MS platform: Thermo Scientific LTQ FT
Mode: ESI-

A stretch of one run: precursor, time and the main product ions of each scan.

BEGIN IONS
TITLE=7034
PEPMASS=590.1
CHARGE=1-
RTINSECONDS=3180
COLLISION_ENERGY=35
542.7 19
532.9 23
531.9 69
522.8 100
521.7 17
520.3 25
449.9 22
448.9 95
304.2 58
207.0 47
END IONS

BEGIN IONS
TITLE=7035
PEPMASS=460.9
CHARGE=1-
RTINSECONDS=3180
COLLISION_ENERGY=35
415.8 4
414.8 4
414.0 4
403.9 14
402.8 100
393.0 4
218.9 10
161.0 3
END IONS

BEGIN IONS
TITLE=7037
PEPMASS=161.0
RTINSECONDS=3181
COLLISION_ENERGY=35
161.0 82
141.1 6
131.1 10
126.1 10
124.9 100
116.9 6
100.9 6
88.8 9
72.9 4
58.9 5
END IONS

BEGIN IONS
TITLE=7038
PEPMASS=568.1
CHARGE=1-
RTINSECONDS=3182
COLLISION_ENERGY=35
524.5 4
522.3 3
521.6 7
500.7 19
498.8 6
432.7 3
348.8 6
347.8 100
304.1 15
207.1 22
END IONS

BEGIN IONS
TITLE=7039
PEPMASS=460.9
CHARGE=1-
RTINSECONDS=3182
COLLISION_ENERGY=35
415.7 5
414.5 5
413.9 5
403.9 15
402.7 100
393.0 4
218.9 9
160.9 3
END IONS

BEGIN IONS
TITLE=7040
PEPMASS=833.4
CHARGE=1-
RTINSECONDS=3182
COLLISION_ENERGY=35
800.1 4
786.8 14
785.6 5
774.0 3
764.1 6
600.4 20
599.3 100
592.0 4
589.8 12
END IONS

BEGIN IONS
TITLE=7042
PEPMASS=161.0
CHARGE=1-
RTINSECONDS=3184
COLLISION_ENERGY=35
161.0 100
142.9 5
133.0 3
130.9 9
126.0 6
124.9 37
117.0 2
116.0 2
113.1 5
96.9 4
END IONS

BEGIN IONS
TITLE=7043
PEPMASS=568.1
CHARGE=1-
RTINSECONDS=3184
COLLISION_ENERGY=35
524.5 4
522.0 7
500.8 10
347.9 100
347.2 5
322.9 5
304.1 20
219.0 5
207.0 21
END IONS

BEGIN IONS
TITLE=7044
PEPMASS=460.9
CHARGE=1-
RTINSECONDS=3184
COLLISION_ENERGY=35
415.9 5
414.7 4
413.8 3
403.9 15
402.8 100
392.8 7
219.0 9
161.0 4
END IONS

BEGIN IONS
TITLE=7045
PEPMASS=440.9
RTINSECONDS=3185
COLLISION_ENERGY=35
396.3 11
394.9 12
372.7 39
288.8 8
286.9 25
220.8 97
219.9 20
218.9 100
162.9 7
161.0 8
END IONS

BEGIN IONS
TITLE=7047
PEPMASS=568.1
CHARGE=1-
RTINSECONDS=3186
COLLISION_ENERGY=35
524.4 4
521.7 6
508.7 5
506.3 5
500.7 11
498.6 6
430.7 5
347.9 100
304.0 18
206.9 16
END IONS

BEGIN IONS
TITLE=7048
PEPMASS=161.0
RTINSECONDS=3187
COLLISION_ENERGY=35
160.8 100
146.2 3
143.0 2
134.2 2
126.9 6
125.9 2
124.9 39
112.8 3
END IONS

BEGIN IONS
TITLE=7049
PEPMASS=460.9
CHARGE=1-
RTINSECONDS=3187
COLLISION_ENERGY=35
416.5 4
415.7 6
414.5 4
413.6 6
403.8 21
402.7 100
392.8 4
304.1 3
218.9 10
160.8 4
END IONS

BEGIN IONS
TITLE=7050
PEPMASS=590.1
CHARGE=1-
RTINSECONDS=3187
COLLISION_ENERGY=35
543.7 19
542.5 23
532.7 21
531.8 60
522.9 100
520.7 16
519.8 13
448.9 69
304.0 72
207.0 58
END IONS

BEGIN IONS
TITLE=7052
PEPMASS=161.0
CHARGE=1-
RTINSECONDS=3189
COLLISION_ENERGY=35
160.9 100
142.9 3
140.9 2
131.1 4
125.0 39
116.9 3
114.9 1
98.8 2
98.1 2
88.9 3
END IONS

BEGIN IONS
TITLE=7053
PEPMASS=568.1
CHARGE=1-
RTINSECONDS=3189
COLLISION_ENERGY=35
522.8 6
521.6 8
505.8 5
500.8 7
499.9 5
348.9 5
347.9 100
304.0 15
219.0 5
207.1 16
END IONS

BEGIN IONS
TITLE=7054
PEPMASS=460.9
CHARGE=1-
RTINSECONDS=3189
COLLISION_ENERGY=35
416.0 7
414.7 4
413.8 5
403.9 15
402.7 100
392.9 4
218.8 11
161.0 3
END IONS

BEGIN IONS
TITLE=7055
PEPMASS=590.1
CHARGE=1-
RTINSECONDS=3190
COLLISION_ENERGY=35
542.9 21
541.8 18
533.0 14
532.0 62
522.9 90
522.2 18
450.0 17
448.9 100
304.1 76
206.9 75
END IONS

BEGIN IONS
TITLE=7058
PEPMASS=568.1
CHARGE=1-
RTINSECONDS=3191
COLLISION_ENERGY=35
522.3 6
506.4 3
500.8 12
432.3 4
349.0 5
347.9 100
304.2 13
219.0 5
207.0 21
END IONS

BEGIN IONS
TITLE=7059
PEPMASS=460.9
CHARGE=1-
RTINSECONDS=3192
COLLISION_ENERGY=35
416.1 4
414.4 3
413.7 3
403.9 13
402.8 100
392.8 3
218.9 10
161.0 6
END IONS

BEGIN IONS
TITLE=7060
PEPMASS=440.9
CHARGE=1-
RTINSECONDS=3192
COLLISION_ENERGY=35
396.7 7
394.7 13
372.8 26
289.0 7
286.9 20
220.9 87
220.0 14
218.8 100
163.0 8
161.0 8
END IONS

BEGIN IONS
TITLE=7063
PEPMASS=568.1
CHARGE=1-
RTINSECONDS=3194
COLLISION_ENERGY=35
524.7 3
522.7 3
521.7 7
500.7 6
499.8 5
498.8 4
347.9 100
304.1 13
207.1 16
END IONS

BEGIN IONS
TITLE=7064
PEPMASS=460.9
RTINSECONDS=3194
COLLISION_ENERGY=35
415.8 6
414.8 6
413.8 7
403.9 17
402.8 100
219.0 10
161.0 5
END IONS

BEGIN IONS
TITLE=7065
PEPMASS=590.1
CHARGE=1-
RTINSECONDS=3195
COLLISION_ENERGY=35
545.1 12
541.6 16
533.0 25
532.0 65
522.9 100
450.1 22
449.0 88
305.1 14
304.1 70
207.0 57
END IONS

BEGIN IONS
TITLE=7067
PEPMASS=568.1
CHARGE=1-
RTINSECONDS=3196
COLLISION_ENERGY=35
521.9 5
521.1 5
520.2 4
508.7 5
500.7 15
498.7 4
347.9 100
304.1 17
218.9 5
207.1 21
END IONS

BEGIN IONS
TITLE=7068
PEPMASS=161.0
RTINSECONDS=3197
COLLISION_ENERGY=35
161.0 100
126.0 9
124.9 51
113.1 3
101.0 3
97.0 6
92.6 7
84.8 6
END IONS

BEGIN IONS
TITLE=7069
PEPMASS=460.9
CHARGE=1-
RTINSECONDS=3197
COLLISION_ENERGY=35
415.8 5
414.7 5
413.9 5
403.9 19
402.9 100
392.9 4
218.8 10
161.0 4
END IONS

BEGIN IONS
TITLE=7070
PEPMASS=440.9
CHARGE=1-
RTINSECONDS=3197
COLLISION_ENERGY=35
396.7 12
395.0 10
373.9 10
372.8 22
288.9 12
286.9 20
220.8 100
220.0 18
218.9 100
160.9 13
END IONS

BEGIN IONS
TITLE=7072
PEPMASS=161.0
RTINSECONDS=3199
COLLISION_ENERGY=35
160.9 100
142.9 10
125.7 2
124.9 61
115.9 4
113.0 4
101.9 3
96.8 6
88.7 2
85.0 5
END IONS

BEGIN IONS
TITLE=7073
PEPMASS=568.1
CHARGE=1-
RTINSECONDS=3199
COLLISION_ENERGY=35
524.3 4
522.5 4
520.3 4
500.7 12
347.8 100
324.9 4
322.9 4
304.0 14
218.9 4
207.0 21
END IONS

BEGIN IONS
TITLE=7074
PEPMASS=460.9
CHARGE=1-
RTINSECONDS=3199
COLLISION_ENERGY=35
416.7 4
415.7 4
414.9 3
413.9 5
403.9 14
402.8 100
392.9 4
218.9 9
END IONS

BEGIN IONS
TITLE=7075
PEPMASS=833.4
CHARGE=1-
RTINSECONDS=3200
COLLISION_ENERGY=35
786.6 8
786.0 4
785.3 5
764.5 6
686.0 4
668.9 3
600.4 25
599.4 100
592.0 7
589.8 11
END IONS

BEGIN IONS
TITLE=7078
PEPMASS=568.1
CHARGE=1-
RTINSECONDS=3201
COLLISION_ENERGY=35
520.7 4
506.3 4
500.8 12
498.8 5
484.3 3
432.7 5
347.8 100
304.1 13
207.0 18
END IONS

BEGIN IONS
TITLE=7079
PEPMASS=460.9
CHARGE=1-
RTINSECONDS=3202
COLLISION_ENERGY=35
416.7 3
415.9 5
414.8 5
413.9 8
403.8 16
402.8 100
393.0 4
219.0 12
161.0 4
END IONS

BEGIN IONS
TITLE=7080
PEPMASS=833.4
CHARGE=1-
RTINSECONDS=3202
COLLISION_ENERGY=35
787.2 7
786.4 12
764.2 4
730.0 4
696.7 4
695.2 4
600.3 18
599.3 100
591.9 10
589.8 16
END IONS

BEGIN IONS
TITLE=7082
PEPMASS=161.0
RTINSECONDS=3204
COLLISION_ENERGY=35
160.9 100
134.1 5
132.9 3
131.9 4
131.1 4
124.9 56
115.7 4
112.8 4
100.2 3
59.0 3
END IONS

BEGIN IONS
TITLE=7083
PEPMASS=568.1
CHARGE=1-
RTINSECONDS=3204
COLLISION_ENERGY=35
524.4 4
522.6 3
521.7 7
506.3 5
500.8 14
498.8 6
348.8 3
347.8 100
304.1 20
207.1 20
END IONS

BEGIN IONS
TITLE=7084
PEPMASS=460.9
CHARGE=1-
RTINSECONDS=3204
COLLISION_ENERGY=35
415.7 4
414.8 5
413.8 5
403.8 13
402.8 100
392.8 5
218.9 12
END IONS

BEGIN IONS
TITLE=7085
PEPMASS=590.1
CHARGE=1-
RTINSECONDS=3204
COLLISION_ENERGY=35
542.7 16
541.8 17
532.9 19
531.8 86
522.9 64
522.3 32
450.0 18
448.7 100
304.0 71
207.0 39
END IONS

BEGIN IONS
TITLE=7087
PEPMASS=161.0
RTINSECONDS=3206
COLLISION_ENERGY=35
160.8 100
142.9 6
130.6 2
129.9 2
125.8 2
124.9 39
117.0 7
116.1 3
112.6 3
89.1 5
END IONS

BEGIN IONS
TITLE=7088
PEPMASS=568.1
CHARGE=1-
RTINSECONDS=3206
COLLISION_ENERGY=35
521.8 7
520.8 7
506.2 8
500.8 15
347.9 100
347.2 10
324.9 6
304.2 22
218.9 7
207.0 18
END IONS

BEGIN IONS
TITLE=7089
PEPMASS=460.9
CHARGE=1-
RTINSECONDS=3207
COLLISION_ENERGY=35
415.8 4
413.8 5
403.8 18
402.8 100
218.9 10
END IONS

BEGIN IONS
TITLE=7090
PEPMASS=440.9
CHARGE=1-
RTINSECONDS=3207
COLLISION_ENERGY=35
396.9 9
395.0 9
372.8 14
372.0 9
288.9 9
286.9 12
220.9 82
219.9 16
218.9 100
160.9 10
END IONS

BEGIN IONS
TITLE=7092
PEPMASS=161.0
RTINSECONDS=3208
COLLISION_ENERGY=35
161.0 100
133.0 5
124.9 38
116.7 5
115.9 7
96.9 7
88.9 7
85.0 7
END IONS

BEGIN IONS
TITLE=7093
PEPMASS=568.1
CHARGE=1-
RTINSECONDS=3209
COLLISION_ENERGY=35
521.9 6
519.5 4
500.8 11
499.8 4
498.5 3
348.6 3
347.8 100
304.1 14
218.8 4
207.1 15
END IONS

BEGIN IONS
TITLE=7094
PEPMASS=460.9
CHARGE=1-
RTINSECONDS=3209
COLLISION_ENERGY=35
415.7 5
414.6 6
413.8 5
403.9 15
402.8 100
392.8 5
219.0 10
160.9 4
END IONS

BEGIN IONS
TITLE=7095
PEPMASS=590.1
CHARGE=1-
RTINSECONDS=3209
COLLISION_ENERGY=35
545.1 11
542.9 15
541.8 14
533.0 20
532.0 42
522.8 82
522.0 14
448.9 100
304.1 70
207.0 48
END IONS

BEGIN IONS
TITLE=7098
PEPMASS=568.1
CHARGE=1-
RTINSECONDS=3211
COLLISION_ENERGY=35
523.0 4
521.8 10
510.8 5
506.2 4
500.7 10
499.5 3
347.8 100
304.1 17
218.8 3
207.0 25
END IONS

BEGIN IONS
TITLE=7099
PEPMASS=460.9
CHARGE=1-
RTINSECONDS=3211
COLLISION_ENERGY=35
416.0 3
414.8 4
413.9 6
403.8 16
402.8 100
219.0 9
161.0 5
END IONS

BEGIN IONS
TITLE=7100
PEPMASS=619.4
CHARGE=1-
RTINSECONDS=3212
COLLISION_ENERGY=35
574.7 23
573.7 100
572.9 42
571.7 41
552.8 61
552.1 31
550.8 82
549.7 29
481.9 19
464.9 54
END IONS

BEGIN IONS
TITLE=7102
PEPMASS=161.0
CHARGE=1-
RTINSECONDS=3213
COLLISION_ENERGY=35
161.0 100
131.1 6
129.9 3
127.2 6
126.2 3
125.0 73
117.0 4
104.9 5
99.1 5
88.8 3
END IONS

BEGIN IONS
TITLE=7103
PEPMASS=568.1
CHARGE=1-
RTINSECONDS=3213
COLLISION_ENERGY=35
522.1 6
507.0 4
500.8 9
349.0 4
347.9 100
347.2 8
323.0 4
304.1 16
218.8 8
207.0 24
END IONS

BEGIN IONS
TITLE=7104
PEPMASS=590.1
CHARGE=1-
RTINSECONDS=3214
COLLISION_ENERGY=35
543.9 16
542.7 19
541.7 15
532.9 10
531.8 62
522.8 100
521.8 15
448.9 76
304.1 78
207.0 46
END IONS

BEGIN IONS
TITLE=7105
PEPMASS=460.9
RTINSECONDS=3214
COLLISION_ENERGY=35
415.9 3
414.9 6
413.8 7
404.0 19
402.8 100
393.0 3
218.9 10
161.0 6
END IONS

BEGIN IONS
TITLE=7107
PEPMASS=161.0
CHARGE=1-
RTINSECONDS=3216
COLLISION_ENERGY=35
161.0 100
131.8 3
127.0 6
124.9 64
117.9 3
116.9 6
112.9 22
101.0 10
89.0 3
END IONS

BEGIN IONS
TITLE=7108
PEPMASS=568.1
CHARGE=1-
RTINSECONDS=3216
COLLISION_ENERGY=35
521.7 6
506.2 3
500.9 10
498.9 4
484.7 3
348.7 5
347.8 100
322.9 4
304.2 17
207.0 12
END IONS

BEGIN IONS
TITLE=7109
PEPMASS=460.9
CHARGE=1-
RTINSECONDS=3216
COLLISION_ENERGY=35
415.9 4
414.7 5
403.9 18
402.8 100
218.9 11
END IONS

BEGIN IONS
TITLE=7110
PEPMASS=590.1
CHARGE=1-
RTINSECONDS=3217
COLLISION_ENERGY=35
545.8 17
542.7 15
541.8 19
531.9 54
522.7 100
520.3 17
450.0 25
448.9 80
304.1 74
207.0 51
END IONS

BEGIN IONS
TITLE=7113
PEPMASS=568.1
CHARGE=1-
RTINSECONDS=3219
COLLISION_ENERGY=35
521.2 7
506.2 7
500.7 14
499.8 6
498.9 8
432.8 5
347.8 100
304.1 15
219.0 4
207.0 17
END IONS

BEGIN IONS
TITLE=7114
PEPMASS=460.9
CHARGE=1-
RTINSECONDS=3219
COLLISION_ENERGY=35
415.9 5
414.8 4
414.0 10
403.7 17
402.8 100
218.9 12
161.0 6
END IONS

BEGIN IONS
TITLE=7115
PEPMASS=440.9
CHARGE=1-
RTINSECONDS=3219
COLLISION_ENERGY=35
396.6 10
394.9 14
372.7 23
371.4 12
288.9 14
286.9 24
220.8 84
219.8 15
218.8 100
161.0 14
END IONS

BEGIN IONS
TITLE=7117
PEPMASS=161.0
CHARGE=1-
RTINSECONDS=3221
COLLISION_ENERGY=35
160.9 100
130.9 3
125.8 5
124.9 28
117.1 3
115.9 3
112.9 4
101.1 2
91.0 4
70.8 2
END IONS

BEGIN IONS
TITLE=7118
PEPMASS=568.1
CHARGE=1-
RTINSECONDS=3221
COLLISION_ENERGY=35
524.7 3
521.6 4
520.5 4
509.0 4
506.2 8
500.9 13
347.8 100
304.2 18
218.9 4
207.1 22
END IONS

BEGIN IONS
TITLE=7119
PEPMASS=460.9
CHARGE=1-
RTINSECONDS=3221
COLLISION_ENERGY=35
416.6 4
415.7 5
414.6 8
413.7 5
403.8 17
402.8 100
392.9 3
218.9 9
160.9 4
END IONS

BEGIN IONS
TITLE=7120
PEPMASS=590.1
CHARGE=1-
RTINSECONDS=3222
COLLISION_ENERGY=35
544.0 15
543.0 13
542.0 20
531.9 59
522.8 96
520.8 18
449.8 19
448.8 100
304.1 79
207.0 53
END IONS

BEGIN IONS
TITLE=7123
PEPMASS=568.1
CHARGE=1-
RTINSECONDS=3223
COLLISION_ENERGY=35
522.3 7
521.2 6
506.5 5
505.7 5
500.7 7
498.7 6
348.8 7
347.8 100
304.0 15
207.1 15
END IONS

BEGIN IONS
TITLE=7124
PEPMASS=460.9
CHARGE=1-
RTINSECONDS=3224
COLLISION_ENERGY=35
415.8 4
414.6 4
413.8 7
403.7 14
402.8 100
218.9 6
161.0 4
END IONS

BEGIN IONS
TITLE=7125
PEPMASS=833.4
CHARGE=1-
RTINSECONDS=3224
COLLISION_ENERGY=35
786.9 13
785.7 9
764.4 5
685.7 6
600.4 43
599.3 100
592.1 4
590.0 7
346.9 4
340.7 4
END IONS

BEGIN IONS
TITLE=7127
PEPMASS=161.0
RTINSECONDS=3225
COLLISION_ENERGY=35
161.0 100
131.0 10
126.0 4
124.9 46
117.8 2
115.9 4
115.2 8
97.9 2
92.7 2
81.0 4
END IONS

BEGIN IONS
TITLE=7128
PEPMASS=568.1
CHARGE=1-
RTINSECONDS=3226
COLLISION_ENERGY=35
522.6 6
521.6 4
506.1 7
500.8 9
499.7 5
498.7 4
347.8 100
304.2 23
207.0 19
END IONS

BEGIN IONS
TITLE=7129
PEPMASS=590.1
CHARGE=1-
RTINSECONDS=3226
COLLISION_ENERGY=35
544.3 15
542.9 12
541.8 14
532.9 20
531.9 56
522.8 100
449.9 19
448.8 95
304.2 57
207.1 59
END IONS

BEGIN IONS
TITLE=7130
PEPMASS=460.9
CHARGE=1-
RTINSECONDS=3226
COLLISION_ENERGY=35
415.8 6
414.6 7
413.7 4
403.9 18
402.7 100
392.9 6
218.8 11
161.0 7
END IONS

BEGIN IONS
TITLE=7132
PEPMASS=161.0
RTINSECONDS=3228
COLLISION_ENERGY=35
161.0 100
143.1 8
134.2 3
131.0 4
124.8 61
117.1 3
116.1 4
112.9 5
100.8 3
92.9 2
END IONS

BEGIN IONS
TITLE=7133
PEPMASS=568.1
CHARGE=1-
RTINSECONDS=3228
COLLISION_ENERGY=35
524.7 3
522.7 6
508.6 5
506.3 7
500.8 12
498.7 7
348.7 4
347.8 100
304.2 17
207.0 13
END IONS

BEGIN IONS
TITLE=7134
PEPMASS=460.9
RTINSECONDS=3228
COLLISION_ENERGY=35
415.8 4
414.8 4
414.0 5
403.9 13
402.8 100
392.9 3
219.0 9
160.9 5
END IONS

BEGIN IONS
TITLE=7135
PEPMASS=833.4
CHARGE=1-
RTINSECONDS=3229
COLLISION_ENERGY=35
786.9 11
786.1 6
764.5 3
696.7 3
611.6 3
600.2 31
599.3 100
592.0 3
589.8 13
END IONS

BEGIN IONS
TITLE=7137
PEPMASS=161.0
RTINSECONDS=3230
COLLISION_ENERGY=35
161.0 100
143.2 2
132.7 4
125.9 6
124.9 52
119.0 2
115.0 4
101.1 4
88.9 4
84.7 2
END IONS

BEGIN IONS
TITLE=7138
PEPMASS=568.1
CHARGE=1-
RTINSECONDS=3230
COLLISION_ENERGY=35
521.9 5
508.8 5
506.3 9
500.6 12
348.9 5
347.8 100
324.8 4
304.2 11
219.1 3
207.0 13
END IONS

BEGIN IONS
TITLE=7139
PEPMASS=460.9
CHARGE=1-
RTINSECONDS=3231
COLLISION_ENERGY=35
416.6 3
415.8 7
414.8 5
414.0 5
403.9 16
402.8 100
218.8 8
160.9 5
END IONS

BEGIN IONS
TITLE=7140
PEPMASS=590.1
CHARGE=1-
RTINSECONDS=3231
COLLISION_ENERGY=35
542.9 20
541.7 11
532.7 15
531.8 56
522.7 100
521.8 11
450.0 14
448.9 94
304.0 65
207.1 38
END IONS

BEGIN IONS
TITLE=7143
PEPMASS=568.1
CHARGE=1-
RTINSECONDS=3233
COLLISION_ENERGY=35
522.6 5
522.0 5
508.6 4
506.2 10
500.6 17
498.8 5
348.9 4
347.9 100
304.1 16
207.1 16
END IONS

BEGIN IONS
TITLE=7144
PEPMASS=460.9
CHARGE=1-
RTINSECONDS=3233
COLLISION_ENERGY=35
416.6 4
415.7 6
414.7 7
413.8 7
403.9 17
402.8 100
218.8 7
160.8 4
END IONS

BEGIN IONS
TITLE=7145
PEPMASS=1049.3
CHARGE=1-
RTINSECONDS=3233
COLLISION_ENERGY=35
727.8 13
711.1 11
710.0 100
669.1 7
668.1 72
625.6 9
608.3 11
524.9 23
506.9 14
END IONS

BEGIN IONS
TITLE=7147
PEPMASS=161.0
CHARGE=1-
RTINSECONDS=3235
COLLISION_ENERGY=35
160.9 100
143.0 2
133.0 3
131.1 3
129.9 3
125.9 6
124.9 47
115.9 9
101.0 3
END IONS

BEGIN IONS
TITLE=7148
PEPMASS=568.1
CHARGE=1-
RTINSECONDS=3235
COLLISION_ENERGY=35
521.8 4
508.8 3
506.1 6
500.6 11
348.5 3
347.8 100
304.0 19
218.8 4
207.0 23
END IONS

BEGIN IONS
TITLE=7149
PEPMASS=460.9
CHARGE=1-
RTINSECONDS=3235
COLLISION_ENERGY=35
414.9 4
414.0 7
403.8 15
402.8 100
218.9 11
160.9 3
END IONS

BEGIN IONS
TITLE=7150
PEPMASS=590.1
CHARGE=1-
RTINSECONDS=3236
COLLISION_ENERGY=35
544.9 17
543.5 11
533.0 28
531.9 88
522.7 100
520.8 15
450.0 14
449.0 79
304.1 87
207.0 83
END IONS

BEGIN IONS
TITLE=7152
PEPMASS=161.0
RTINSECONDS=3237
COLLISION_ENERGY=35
161.0 100
142.8 3
131.1 3
126.1 3
125.0 70
115.8 5
115.0 4
114.0 2
END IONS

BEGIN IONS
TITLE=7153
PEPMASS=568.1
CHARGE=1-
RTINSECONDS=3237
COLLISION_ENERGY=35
521.8 5
508.8 5
506.2 13
505.1 5
500.8 10
498.9 5
347.9 100
304.1 15
219.0 6
207.1 22
END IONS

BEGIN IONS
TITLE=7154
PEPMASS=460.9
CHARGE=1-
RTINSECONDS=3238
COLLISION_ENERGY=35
415.8 4
414.6 6
413.8 4
403.8 10
402.8 100
218.9 8
160.9 4
END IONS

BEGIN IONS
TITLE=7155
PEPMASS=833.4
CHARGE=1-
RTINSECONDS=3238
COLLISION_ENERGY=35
787.1 13
785.7 9
763.4 5
628.4 4
600.3 22
599.3 100
591.8 5
589.9 10
461.0 4
END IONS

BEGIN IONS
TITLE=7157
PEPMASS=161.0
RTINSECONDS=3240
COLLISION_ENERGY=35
160.9 100
142.8 6
132.9 6
131.0 6
125.0 73
117.0 5
114.8 4
112.9 11
89.0 6
END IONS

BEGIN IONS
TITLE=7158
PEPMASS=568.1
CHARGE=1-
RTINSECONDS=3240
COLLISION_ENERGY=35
549.1 4
521.8 10
506.3 9
500.6 10
432.5 5
348.8 6
347.8 100
304.2 15
219.0 5
207.0 17
END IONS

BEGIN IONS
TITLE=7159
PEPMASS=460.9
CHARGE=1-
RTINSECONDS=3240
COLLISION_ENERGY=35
415.9 3
414.7 5
413.9 5
403.9 12
402.8 100
219.0 8
END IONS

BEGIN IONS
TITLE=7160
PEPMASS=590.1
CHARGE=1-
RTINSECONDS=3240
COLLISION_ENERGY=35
545.7 13
543.1 20
542.0 21
531.9 58
522.9 83
522.3 21
463.0 19
448.9 100
304.1 66
207.0 54
END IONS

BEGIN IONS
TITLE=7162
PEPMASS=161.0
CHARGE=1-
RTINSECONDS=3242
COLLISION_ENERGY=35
161.0 100
131.0 3
126.9 5
125.0 62
101.1 5
96.9 2
92.1 2
END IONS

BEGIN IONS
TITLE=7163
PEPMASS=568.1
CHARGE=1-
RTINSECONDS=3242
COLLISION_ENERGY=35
524.6 4
522.2 5
506.2 9
500.8 12
499.8 3
348.9 4
347.8 100
304.2 14
218.9 5
207.1 22
END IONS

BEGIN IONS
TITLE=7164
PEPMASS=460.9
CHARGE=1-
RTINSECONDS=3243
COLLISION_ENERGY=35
416.7 3
415.9 4
414.0 6
403.9 17
402.8 100
392.8 3
218.9 7
160.9 7
END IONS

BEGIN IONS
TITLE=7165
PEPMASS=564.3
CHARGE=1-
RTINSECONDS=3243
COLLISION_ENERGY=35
505.2 25
504.2 100
496.8 3
END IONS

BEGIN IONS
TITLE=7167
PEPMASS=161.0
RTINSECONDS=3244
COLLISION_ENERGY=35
161.0 100
134.0 2
131.2 4
124.9 46
121.0 2
113.0 9
101.2 4
88.9 4
87.9 2
END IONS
